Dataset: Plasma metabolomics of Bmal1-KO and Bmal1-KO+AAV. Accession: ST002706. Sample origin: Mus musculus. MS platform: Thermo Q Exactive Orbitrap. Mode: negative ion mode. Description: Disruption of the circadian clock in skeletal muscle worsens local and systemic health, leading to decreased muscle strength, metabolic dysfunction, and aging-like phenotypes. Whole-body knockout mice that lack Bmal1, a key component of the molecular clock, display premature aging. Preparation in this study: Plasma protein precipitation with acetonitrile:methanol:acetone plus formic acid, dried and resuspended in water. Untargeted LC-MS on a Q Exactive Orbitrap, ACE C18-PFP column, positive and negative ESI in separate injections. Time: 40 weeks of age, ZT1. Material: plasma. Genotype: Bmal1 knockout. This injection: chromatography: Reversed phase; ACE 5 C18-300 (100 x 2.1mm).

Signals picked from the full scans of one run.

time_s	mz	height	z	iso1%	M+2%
3	132.923	3.0e5	-	-	-
3	113.926	1.3e5	-	-	-
4	173.926	7.0e5	-	-	-
4	184.915	2.0e5	-	-	-
4	290.854	1.3e5	-	-	-
4	80.916	1.1e5	-	-	-
4	178.815	7.0e5	-	-	-
4	207.918	6.7e5	-	-	-
4	203.936	5.8e5	-	-	-
4	197.890	5.4e5	-	-	-
4	830.591	4.9e5	1	49	23
4	192.928	4.8e5	-	-	-
4	579.390	4.2e5	1	38	-
4	163.929	4.0e5	-	-	-
4	465.304	3.5e5	1	36	-
4	180.813	3.4e5	-	-	-
4	153.900	3.3e5	-	-	-
4	129.976	2.9e5	-	-	-
4	199.887	2.0e5	-	-	-
4	159.887	1.9e5	-	-	-
4	159.947	1.7e5	-	-	-
4	572.131	1.6e5	-	-	-
4	826.560	1.6e5	1	50	-
4	173.118	1.5e5	-	-	-
4	161.884	1.4e5	-	-	-
4	90.933	1.3e5	-	-	-
4	269.131	1.2e5	-	-	-
4	157.931	1.2e5	-	-	-
4	123.902	1.1e5	-	-	-
4	157.087	1.1e5	-	-	-
4	131.071	1.1e5	-	-	-
4	325.853	1.0e5	-	-	-
4	242.176	1.0e5	-	-	-
4	155.897	9.3e4	-	-	-
4	171.103	9.2e4	-	-	-
4	143.071	9.1e4	-	-	-
4	600.126	8.9e4	-	-	-
4	136.863	6.8e5	-	-	-
4	194.924	2.0e5	-	-	-
4	305.082	3.6e5	-	-	-
4	137.024	3.0e5	-	-	-
4	194.905	1.7e5	-	-	-
4	98.906	1.6e5	-	-	-
4	100.904	1.1e5	-	-	-
4	140.986	1.1e5	-	-	-
4	256.955	8.7e4	-	-	-
4	160.842	7.9e5	-	-	-
4	172.868	7.5e5	-	-	-
4	162.839	7.1e5	-	-	-
4	207.931	5.9e5	1	4	-
4	138.907	5.5e5	-	-	-
4	128.878	5.1e5	-	-	-
4	180.973	4.7e5	-	-	-
4	187.942	4.0e5	-	-	-
4	326.903	3.9e5	1	10	12
4	189.931	3.7e5	-	-	-
4	326.829	3.7e5	-	-	-
4	298.835	3.0e5	-	-	-
4	321.872	2.9e5	1	18	10
4	164.836	2.4e5	-	-	-
4	307.854	2.1e5	-	-	-
4	179.936	2.0e5	-	-	-
4	472.833	1.8e5	1	9	21
4	394.890	1.6e5	-	-	-
4	328.827	1.4e5	-	-	-
4	92.919	1.3e5	-	-	-
4	300.832	1.3e5	-	-	-
4	316.870	1.3e5	1	26	-
4	299.919	1.3e5	-	-	-
4	252.829	1.2e5	-	-	-
4	145.931	1.2e5	-	-	-
4	248.887	1.2e5	-	-	-
4	178.904	1.1e5	-	-	-
4	138.860	1.1e5	-	-	-
5	262.858	7.3e5	1	7	3
5	408.788	4.2e5	-	-	-
5	306.868	4.2e5	1	26	-
5	145.942	3.7e5	-	-	-
5	206.972	2.5e5	-	-	-
5	396.788	2.5e5	-	-	-
5	147.939	2.4e5	-	-	-
5	335.862	2.4e5	-	-	-
5	291.083	2.4e5	1	9	-
5	334.863	2.4e5	-	-	-
5	280.869	2.3e5	-	-	-
5	554.718	2.3e5	-	-	-
5	340.835	2.3e5	1	9	7
5	100.004	2.2e5	-	-	-
5	476.776	2.1e5	1	17	25
5	152.978	2.1e5	-	-	-
5	376.851	2.0e5	-	-	-
5	320.886	1.9e5	-	-	-
5	264.873	1.8e5	-	-	-
5	88.004	1.5e5	-	-	-
5	212.916	1.5e5	-	-	-
5	482.789	1.4e5	-	-	-
5	72.992	1.3e5	-	-	-
5	424.783	1.3e5	-	-	-
5	386.840	1.3e5	1	17	22
5	100.953	1.2e5	-	-	-
5	404.846	1.1e5	-	-	-
5	250.858	1.0e5	-	-	-
5	362.875	9.8e4	1	28	14
5	196.921	9.7e4	-	-	-
5	410.788	9.5e4	-	-	-
5	312.860	8.5e4	-	-	-
5	188.913	1.6e5	-	-	-
6	186.934	2.1e5	1	7	-
6	129.056	1.5e5	-	-	-
6	173.926	1.4e5	-	-	-
6	115.921	1.0e5	-	-	-
6	115.040	2.0e5	1	6	-
6	129.976	9.2e4	-	-	-
6	171.020	9.8e4	-	-	-
6	220.939	9.1e4	-	-	-
6	101.024	2.9e5	1	5	-
6	113.024	1.2e5	-	-	-
6	159.030	8.5e4	-	-	-
7	207.051	5.9e5	1	8	-
9	99.008	1.1e5	-	-	-
10	131.035	9.9e4	1	7	-
11	96.969	1.5e5	-	-	-
20	102.956	1.6e5	-	-	-
20	75.008	1.5e5	-	-	-
20	87.008	2.2e5	-	-	-
20	103.040	1.3e5	-	-	-
21	198.936	1.7e5	-	-	-
22	200.965	1.7e5	-	-	-
27	157.012	2.0e5	-	-	-
29	235.926	1.1e5	-	-	-
30	96.960	1.2e5	-	-	-
32	110.970	1.1e5	-	-	-
34	248.960	1.7e5	-	-	-
36	160.842	2.4e5	-	-	-
36	162.839	2.2e5	-	-	-
36	170.871	1.9e5	-	-	-
36	126.881	1.4e5	-	-	-
36	172.868	1.3e5	-	-	-
36	128.878	9.5e4	-	-	-
36	215.868	9.2e4	-	-	-
37	148.950	4.7e5	-	-	-
37	164.927	3.5e5	-	-	-
37	166.924	1.1e5	-	-	-
37	218.982	1.1e5	-	-	-
37	263.930	1.2e5	-	-	-
37	218.946	1.0e5	-	-	-
38	278.907	2.3e5	-	-	-
38	308.906	1.1e5	-	-	-
38	322.941	2.8e5	-	-	-
38	176.960	2.1e5	-	-	-
38	548.851	1.9e5	1	26	22
38	280.904	1.2e5	1	9	-
38	324.938	9.8e4	1	24	-
38	203.004	9.0e4	-	-	-
38	434.871	3.2e5	1	9	-
38	156.963	3.1e5	1	13	-
38	200.952	2.1e5	1	17	19
38	306.926	1.7e5	-	-	-
38	172.940	1.1e5	-	-	-
38	323.942	1.1e5	-	-	-
38	388.937	4.3e5	1	31	15
38	387.940	4.2e5	-	-	-
38	532.874	3.6e5	1	40	34
38	516.896	3.6e5	1	49	51
38	178.949	4.0e5	-	-	-
38	262.929	3.9e5	-	-	-
38	150.947	2.3e5	-	-	-
38	264.927	2.2e5	-	-	-
38	292.929	1.8e5	1	20	15
38	276.952	1.4e5	1	6	-
38	70.998	1.3e5	1	9	-
38	406.910	1.2e5	1	21	-
38	86.993	1.0e5	-	-	-
38	102.988	9.5e4	-	-	-
39	290.947	1.7e5	-	-	-
39	502.859	1.3e5	-	-	-
39	426.932	1.2e5	-	-	-
39	600.861	1.2e5	1	46	35
39	616.839	1.2e5	1	21	-
39	556.889	9.1e4	-	-	-
39	92.007	8.6e4	-	-	-
39	340.946	8.0e5	1	31	32
39	470.904	6.1e5	1	36	32
39	178.977	5.5e5	-	-	-
39	486.881	5.3e5	1	19	18
39	372.901	5.2e5	1	6	-
39	554.868	2.8e5	1	22	-
39	206.972	1.6e5	-	-	-
39	312.951	1.1e5	1	23	23
39	440.888	4.8e5	-	-	-
39	538.891	3.4e5	1	31	30
39	622.856	2.2e5	-	-	-
39	690.842	1.3e5	-	-	-
39	216.938	1.2e5	-	-	-
39	380.941	1.1e5	-	-	-
39	607.880	1.0e5	-	-	-
39	492.898	7.7e5	1	22	17
39	560.885	6.7e5	1	23	18
39	476.921	5.6e5	1	37	35
39	628.873	4.7e5	1	25	18
39	544.908	4.2e5	1	32	35
39	576.862	3.2e5	-	-	-
39	508.875	3.2e5	1	11	-
39	644.850	2.1e5	-	-	-
39	352.912	1.0e5	-	-	-
39	110.970	5.1e5	-	-	-
39	612.895	3.0e5	1	40	46
39	696.860	2.9e5	1	26	-
39	764.846	2.0e5	-	-	-
39	680.882	1.9e5	1	38	35
39	712.837	1.6e5	-	-	-
39	748.871	1.3e5	-	-	-
39	832.833	1.3e5	-	-	-
39	780.824	1.1e5	-	-	-
39	100.985	1.0e5	-	-	-
39	848.812	1.0e5	-	-	-
39	900.822	9.5e4	-	-	-
39	268.953	8.7e4	-	-	-
40	718.854	6.5e5	-	-	-
40	702.877	6.2e5	1	24	17
40	770.865	3.5e5	1	34	24
40	312.943	1.8e5	-	-	-
40	157.011	1.3e5	-	-	-
40	394.891	1.2e5	-	-	-
40	846.841	9.5e4	-	-	-
40	786.842	4.9e5	1	23	-
40	854.829	3.4e5	-	-	-
40	838.853	2.6e5	1	35	19
40	922.816	2.5e5	-	-	-
40	598.854	1.6e5	-	-	-
40	990.804	1.1e5	-	-	-
40	462.880	1.0e5	-	-	-
40	687.870	9.8e4	-	-	-
40	778.854	9.3e4	-	-	-
40	974.828	8.8e4	-	-	-
40	442.894	8.8e4	-	-	-
40	789.849	2.7e5	-	-	-
40	815.855	1.8e5	-	-	-
40	849.851	1.6e5	-	-	-
40	721.863	1.5e5	-	-	-
40	906.841	1.4e5	-	-	-
40	747.868	1.3e5	2	67	-
40	666.842	1.3e5	-	-	-
40	823.844	3.0e5	-	-	-
40	857.837	2.3e5	-	-	-
40	755.855	2.2e5	-	-	-
40	891.830	2.0e5	-	-	-
40	781.862	1.7e5	-	-	-
40	917.837	1.4e5	-	-	-
40	899.817	1.4e5	-	-	-
40	959.818	1.3e5	-	-	-
40	734.827	1.2e5	-	-	-
40	883.842	1.2e5	2	63	-
40	870.802	8.9e4	-	-	-
41	156.975	6.4e5	-	-	-
41	790.350	1.1e5	-	-	-
41	933.811	1.1e5	-	-	-
41	824.345	1.1e5	-	-	-
41	862.850	9.7e4	-	-	-
41	584.878	8.8e4	-	-	-
41	246.945	5.0e5	-	-	-
41	334.922	2.4e5	-	-	-
41	382.919	1.6e5	-	-	-
41	450.906	1.6e5	-	-	-
41	925.825	1.5e5	1	60	-
41	831.830	1.4e5	-	-	-
41	530.866	1.3e5	-	-	-
41	865.823	1.3e5	2	54	-
41	763.843	1.2e5	-	-	-
41	802.815	9.3e4	-	-	-
41	894.843	4.5e5	-	-	-
41	725.375	1.5e5	-	-	-
41	380.903	1.3e5	-	-	-
41	797.838	1.2e5	-	-	-
41	858.337	1.0e5	2	88	-
41	971.316	1.0e5	-	-	-
41	911.314	9.7e4	2	73	-
41	448.893	8.8e4	-	-	-
41	698.865	3.2e5	1	21	-
41	996.821	2.7e5	-	-	-
41	910.815	2.6e5	1	27	-
41	869.335	2.1e5	2	59	-
41	759.368	2.0e5	2	62	-
41	895.342	1.9e5	-	-	-
41	835.340	1.8e5	2	81	-
41	861.348	1.5e5	2	150	-
41	929.335	1.2e5	2	158	-
41	729.849	1.2e5	-	-	-
41	877.321	1.2e5	2	170	-
41	790.846	1.1e5	-	-	-
41	695.856	1.0e5	-	-	-
41	691.380	1.0e5	2	78	-
41	884.810	1.0e5	-	-	-
41	967.804	9.1e4	-	-	-
41	826.855	7.1e5	1	20	-
41	766.852	7.1e5	1	16	-
41	800.848	6.6e5	1	23	-
41	758.867	6.6e5	-	-	-
41	732.860	6.3e5	1	16	-
41	834.840	6.1e5	1	24	-
41	944.808	5.7e5	1	26	-
41	902.827	5.3e5	-	-	-
41	690.879	3.9e5	1	20	-
41	552.857	3.7e5	-	-	-
41	936.822	3.2e5	-	-	-
41	196.947	3.2e5	-	-	-
41	842.828	3.1e5	1	35	-
41	970.814	3.0e5	-	-	-
41	962.830	2.8e5	-	-	-
41	774.841	2.8e5	1	25	-
41	801.348	2.5e5	2	61	-
41	827.355	2.4e5	2	60	-
41	793.361	2.4e5	-	-	-
41	767.355	2.0e5	2	58	-
41	903.331	1.7e5	1	33	-
41	518.893	1.7e5	-	-	-
41	960.782	1.5e5	-	-	-
41	733.361	1.4e5	2	74	-
41	937.323	1.3e5	-	-	-
41	816.818	1.2e5	-	-	-
41	706.851	1.1e5	-	-	-
41	586.880	1.0e5	-	-	-
41	809.333	9.0e4	-	-	-
41	254.916	7.3e5	-	-	-
41	322.904	5.4e5	-	-	-
41	314.932	5.4e5	-	-	-
41	620.845	4.1e5	-	-	-
41	688.832	3.7e5	1	19	15
41	390.892	3.6e5	-	-	-
41	756.818	3.3e5	-	-	-
41	484.871	3.3e5	-	-	-
41	824.806	2.8e5	-	-	-
41	892.794	2.2e5	-	-	-
41	978.799	1.8e5	-	-	-
41	664.873	1.8e5	-	-	-
41	843.327	1.0e5	2	106	-
41	699.366	9.5e4	2	69	-
41	950.761	8.9e4	-	-	-
42	186.929	6.0e5	-	-	-
42	164.947	5.0e5	-	-	-
42	850.818	4.7e5	-	-	-
42	798.809	3.9e5	-	-	-
42	918.803	2.9e5	-	-	-
42	787.846	2.8e5	1	38	-
42	719.859	2.5e5	-	-	-
42	795.834	2.3e5	-	-	-
42	863.819	2.2e5	-	-	-
42	416.882	1.7e5	-	-	-
42	270.891	9.9e4	-	-	-
42	769.828	9.6e4	-	-	-
42	782.831	7.9e5	-	-	-
42	662.833	7.9e5	-	-	-
42	730.820	6.4e5	-	-	-
42	704.815	6.1e5	-	-	-
42	528.852	4.4e5	-	-	-
42	772.802	4.1e5	-	-	-
42	596.839	3.7e5	-	-	-
42	460.865	3.5e5	-	-	-
42	746.796	2.0e5	-	-	-
42	164.957	1.8e5	-	-	-
42	678.808	1.5e5	-	-	-
42	610.823	1.4e5	-	-	-
42	628.795	6.6e5	-	-	-
42	254.905	6.1e5	-	-	-
42	516.826	5.8e5	-	-	-
42	584.814	5.2e5	-	-	-
42	694.786	4.9e5	-	-	-
42	324.890	4.1e5	-	-	-
42	518.823	3.9e5	-	-	-
42	450.836	3.9e5	-	-	-
42	352.912	3.6e5	-	-	-
42	392.878	3.4e5	-	-	-
42	256.902	2.2e5	-	-	-
42	96.969	2.1e5	-	-	-
42	244.888	1.6e5	-	-	-
42	146.946	1.5e5	-	-	-
42	232.915	1.3e5	-	-	-
42	618.766	7.8e5	-	-	-
42	548.782	7.5e5	-	-	-
42	616.769	5.8e5	-	-	-
42	448.839	5.4e5	-	-	-
42	380.851	5.3e5	-	-	-
42	506.797	5.0e5	-	-	-
42	438.810	4.9e5	-	-	-
42	552.776	4.9e5	-	-	-
42	494.817	4.9e5	-	-	-
42	610.735	4.4e5	-	-	-
42	508.794	4.3e5	-	-	-
42	576.782	4.3e5	-	-	-
42	566.753	4.1e5	-	-	-
42	574.784	4.0e5	-	-	-
42	620.765	3.6e5	-	-	-
42	382.848	3.6e5	-	-	-
42	634.741	3.6e5	-	-	-
42	368.870	3.4e5	-	-	-
42	626.710	3.0e5	-	-	-
42	564.756	2.8e5	-	-	-
42	284.924	2.7e5	-	-	-
42	164.927	2.5e5	-	-	-
42	154.928	1.3e5	-	-	-
